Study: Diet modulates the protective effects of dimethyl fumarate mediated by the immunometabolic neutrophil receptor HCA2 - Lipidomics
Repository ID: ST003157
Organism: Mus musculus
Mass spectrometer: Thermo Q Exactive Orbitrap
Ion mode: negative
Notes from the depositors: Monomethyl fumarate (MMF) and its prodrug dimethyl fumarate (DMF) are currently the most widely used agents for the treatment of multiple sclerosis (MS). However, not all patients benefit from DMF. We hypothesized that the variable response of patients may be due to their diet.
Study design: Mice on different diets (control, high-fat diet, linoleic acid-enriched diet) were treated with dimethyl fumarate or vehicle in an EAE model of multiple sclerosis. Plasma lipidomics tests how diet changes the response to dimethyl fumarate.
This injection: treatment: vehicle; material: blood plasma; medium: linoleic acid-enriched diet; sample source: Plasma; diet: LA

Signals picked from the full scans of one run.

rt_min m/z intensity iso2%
4.17 694.309 9.4e4 -
4.17 1093.306 7.1e4 -
4.17 347.221 6.6e4 -
4.17 1407.701 6.4e4 -
4.17 957.330 5.9e4 -
4.17 695.451 5.6e4 -
4.17 1071.322 5.4e4 -
4.17 830.285 4.8e4 -
4.17 1025.317 4.7e4 -
4.17 608.394 4.5e4 -
4.17 681.380 4.4e4 -
4.17 696.308 4.2e4 -
4.19 976.289 1.5e5 -
4.19 952.329 8.0e4 -
4.19 661.459 6.8e4 -
4.19 1020.317 5.5e4 -
4.19 820.249 4.5e4 -
4.19 721.328 4.3e4 -
4.21 825.110 5.5e5 28
4.21 540.333 1.4e5 -
4.21 1205.668 1.1e5 -
4.21 620.395 1.1e5 -
4.21 797.115 8.6e4 -
4.21 1044.277 8.2e4 -
4.21 601.437 6.6e4 -
4.21 1088.304 5.7e4 -
4.21 1112.264 5.0e4 -
4.21 269.088 3.9e4 -
4.24 398.235 2.0e5 -
4.24 560.374 8.0e4 -
4.24 1013.605 7.9e4 -
4.24 441.204 7.3e4 -
4.24 313.079 5.0e4 -
4.24 815.082 4.9e4 -
4.24 1059.612 4.6e4 -
4.24 421.334 4.4e4 -
4.24 842.100 4.4e4 -
4.27 396.219 3.2e5 -
4.27 655.162 9.4e4 43
4.27 692.454 4.3e4 -
